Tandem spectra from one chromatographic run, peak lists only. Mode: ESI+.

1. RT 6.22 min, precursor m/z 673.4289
85.098 34
89.058 80
113.127 15
117.088 24
124.079 11
133.085 59
144.074 16
146.090 13
155.101 17
177.112 106
195.122 17
199.122 30
221.139 24
243.150 28
265.166 27
266.168 15
309.194 17
315.293 11
345.241 10
353.222 10
375.202 12
377.223 12
571.325 14
640.421 16
662.431 69
662.936 37
663.437 18
667.603 11
670.414 43
670.948 202
671.445 205
673.424 999

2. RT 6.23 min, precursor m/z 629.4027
80.053 12
85.100 25
87.043 11
89.058 71
99.116 27
102.068 10
113.130 17
127.150 11
133.085 103
155.095 23
175.095 14
177.113 97
188.106 11
199.126 44
210.117 14
221.140 60
243.149 23
254.143 15
265.165 26
271.261 12
276.154 20
301.222 13
315.291 10
323.237 17
331.208 10
345.250 12
353.215 13
527.306 12
538.329 10
618.409 54
618.908 39
619.409 21
626.390 53
626.918 197
627.419 163
629.398 999

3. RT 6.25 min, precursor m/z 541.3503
80.053 38
85.099 37
87.042 16
89.057 90
99.116 26
102.067 15
113.131 18
124.081 29
127.144 14
131.073 13
133.085 121
134.088 12
144.079 10
155.097 37
164.100 16
166.090 16
177.113 65
199.126 38
210.120 20
211.118 11
221.138 45
232.132 35
243.153 16
254.141 12
265.167 20
390.309 18
439.254 30
530.358 31
530.846 21
538.337 79
538.850 56
539.370 53
539.843 16
541.346 999

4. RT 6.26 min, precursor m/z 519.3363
85.100 59
87.043 21
89.058 174
99.122 18
102.067 23
113.133 15
133.085 159
144.079 15
146.095 20
155.098 32
166.091 20
168.105 14
177.112 83
183.212 14
188.101 52
199.126 48
221.140 35
232.132 15
243.150 21
251.083 25
254.142 13
265.167 34
289.161 20
320.184 14
323.241 15
365.312 14
417.245 22
417.743 20
481.351 20
494.317 19
508.334 38
508.840 30
516.323 100
516.827 114
517.368 144
519.333 999

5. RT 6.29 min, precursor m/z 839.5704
89.059 7
133.105 6
393.307 8
413.212 9
651.536 7
818.583 5
835.514 7
835.623 15
836.530 5
836.613 6
837.545 28
839.571 999

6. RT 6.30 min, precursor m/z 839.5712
89.058 5
133.086 9
259.152 7
393.309 11
651.538 7
818.600 6
835.617 34
836.611 22
837.553 34
839.571 999

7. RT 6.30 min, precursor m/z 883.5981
85.103 8
89.059 13
133.082 5
371.330 6
428.237 5
535.318 6
560.348 6
582.361 5
879.646 19
880.641 10
881.562 6
881.654 6
883.598 999

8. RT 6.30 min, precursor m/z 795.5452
133.081 9
245.152 6
393.313 9
420.306 7
450.293 6
516.825 8
791.482 6
791.567 12
792.459 7
792.536 6
792.587 6
793.525 40
795.543 999

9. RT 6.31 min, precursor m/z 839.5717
89.058 7
497.382 7
651.516 6
652.540 7
835.570 10
835.620 33
836.626 14
837.548 17
839.571 999

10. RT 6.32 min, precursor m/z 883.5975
407.326 7
879.654 14
880.642 16
881.578 14
883.597 999

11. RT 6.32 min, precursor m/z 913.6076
177.112 9
909.661 34
910.653 9
911.678 6
913.607 999

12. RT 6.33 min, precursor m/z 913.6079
133.079 5
139.076 5
909.656 28
910.504 6
910.659 20
913.607 999

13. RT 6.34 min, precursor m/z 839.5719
835.616 26
836.621 12
837.555 16
839.572 999

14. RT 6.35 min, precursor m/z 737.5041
734.562 8
737.503 999

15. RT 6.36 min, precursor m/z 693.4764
693.476 999

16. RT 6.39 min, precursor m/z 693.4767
690.523 6
693.476 999

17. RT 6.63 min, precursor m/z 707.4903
704.543 9
707.492 999

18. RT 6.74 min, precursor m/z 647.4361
89.058 18
97.101 13
130.100 12
151.114 21
159.118 16
184.055 11
195.121 13
214.151 11
225.096 12
234.137 11
256.255 13
258.178 11
267.265 10
270.312 21
294.166 12
298.187 13
309.337 15
319.203 11
363.269 10
369.315 15
391.283 17
392.298 11
395.224 15
407.293 11
439.289 11
455.353 13
458.334 16
466.385 11
626.511 11
627.460 20
639.941 11
644.419 11
644.511 12
645.404 15
645.445 16
647.435 999

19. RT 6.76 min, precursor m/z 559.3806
85.100 6
86.096 6
89.058 8
117.090 7
133.080 6
157.079 6
166.090 8
177.110 6
178.104 9
227.060 6
242.158 7
256.246 6
282.274 8
296.186 8
305.211 12
331.173 14
332.199 6
353.196 8
353.327 7
369.312 8
379.326 9
380.300 7
390.273 7
514.899 7
522.351 7
534.385 8
541.313 7
555.856 7
556.399 13
556.441 13
556.845 15
557.266 6
557.341 14
557.373 13
557.439 11
559.381 999

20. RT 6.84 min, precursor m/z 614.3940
80.055 31
89.059 75
124.085 28
133.083 94
144.077 48
177.109 53
184.113 27
188.105 63
197.114 30
202.937 28
221.137 63
238.180 30
311.256 30
318.224 33
321.221 29
329.262 36
374.273 41
417.236 30
421.226 31
439.342 27
453.334 34
483.284 56
493.022 30
578.521 30
581.405 45
588.792 30
593.426 44
594.479 36
603.409 39
604.420 43
611.375 75
611.462 63
611.913 112
612.414 111
614.393 999

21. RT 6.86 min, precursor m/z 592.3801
83.085 30
118.078 20
131.083 23
177.111 45
189.055 18
189.116 19
199.133 24
210.119 38
241.193 21
265.226 20
285.281 27
293.173 20
294.244 20
308.160 19
310.318 20
313.204 21
321.123 19
385.913 18
396.274 18
411.367 31
483.278 25
570.304 18
581.393 64
584.987 27
587.649 21
589.427 532
589.906 84
590.347 28
590.422 245
590.524 27
592.380 999

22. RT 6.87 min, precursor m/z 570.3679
87.041 20
89.063 51
113.133 19
133.084 29
141.077 20
141.164 16
155.103 22
166.091 25
174.076 15
175.112 18
177.115 31
178.110 18
183.211 22
187.145 15
188.112 21
210.115 29
221.139 30
232.130 38
253.153 14
256.258 14
263.270 15
276.155 25
285.279 27
302.709 17
308.229 22
349.292 14
385.320 13
559.389 48
559.869 37
567.320 22
567.361 59
567.881 59
568.395 73
568.430 42
568.857 27
570.366 999

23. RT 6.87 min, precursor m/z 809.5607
109.063 10
133.096 12
142.098 14
151.095 11
156.092 11
213.128 12
223.186 16
233.163 11
238.086 11
256.137 12
270.158 12
290.167 11
297.181 12
355.284 23
364.221 11
383.278 11
386.161 11
391.281 25
408.060 11
411.276 11
445.297 13
449.310 11
469.301 19
478.305 13
482.314 11
507.316 14
553.320 12
788.528 11
805.495 22
805.563 32
806.514 21
806.569 14
806.615 13
807.466 54
807.575 20
809.559 999

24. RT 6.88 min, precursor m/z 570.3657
85.093 16
89.058 60
97.100 14
133.085 55
144.087 14
177.111 37
188.103 28
232.130 24
254.144 33
255.159 16
283.202 14
285.284 20
287.218 16
313.269 18
351.269 14
369.332 14
385.318 14
461.263 18
461.761 20
545.346 14
555.351 14
559.366 46
559.880 41
560.402 14
567.360 46
567.461 20
567.853 34
567.886 33
568.390 60
568.440 23
568.488 13
570.366 999

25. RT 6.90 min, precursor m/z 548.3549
85.103 15
89.059 76
102.067 13
112.121 12
133.086 14
133.103 17
144.075 26
146.092 12
166.093 22
177.112 23
188.102 24
210.120 25
221.141 46
232.130 16
243.146 20
265.163 14
276.149 22
286.209 17
294.688 15
330.254 20
330.739 20
408.742 12
419.309 13
439.256 17
439.754 22
531.369 19
537.367 38
545.357 69
545.402 343
545.810 12
545.874 50
546.402 189
548.353 999

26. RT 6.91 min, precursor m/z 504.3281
85.100 10
89.058 68
113.076 8
117.092 15
133.085 49
144.075 22
145.081 9
146.094 16
155.096 23
166.090 21
177.110 44
188.104 16
197.224 8
199.119 11
210.109 17
221.139 10
232.129 21
243.150 11
256.260 16
285.273 8
286.215 11
333.179 9
395.228 28
395.728 20
493.338 31
493.840 23
501.314 45
501.371 129
501.831 21
502.329 34
502.381 66
504.327 999

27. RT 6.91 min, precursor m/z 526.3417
89.059 79
99.115 10
107.071 11
113.130 19
127.145 14
133.085 31
159.104 13
166.088 25
167.106 13
177.111 42
188.116 14
197.225 10
221.135 25
227.134 11
232.128 23
245.139 12
254.142 12
268.180 11
286.217 18
307.194 10
308.225 12
310.310 17
342.210 12
371.366 14
407.335 13
417.239 27
507.282 11
515.351 21
515.850 13
523.328 34
523.857 37
524.279 11
524.329 18
524.373 35
524.435 23
526.339 999

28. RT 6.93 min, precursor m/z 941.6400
133.088 6
421.357 6
465.334 9
504.376 6
937.685 39
938.629 6
938.693 13
939.541 8
939.775 5
940.032 7
941.639 999

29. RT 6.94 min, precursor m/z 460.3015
80.055 14
85.100 15
89.059 110
102.068 16
113.131 8
124.084 23
133.085 87
144.080 25
155.099 32
166.092 21
168.107 11
177.111 50
188.103 14
197.227 14
199.132 10
210.112 23
221.139 8
232.130 11
239.149 8
241.269 8
254.146 9
308.228 10
330.241 11
351.197 14
362.238 9
415.355 15
449.311 38
449.813 15
457.295 28
457.348 75
457.792 43
458.292 24
458.347 35
460.301 999

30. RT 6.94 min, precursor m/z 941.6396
89.060 7
399.360 6
465.336 11
615.425 8
937.692 25
938.687 21
939.571 7
941.638 999
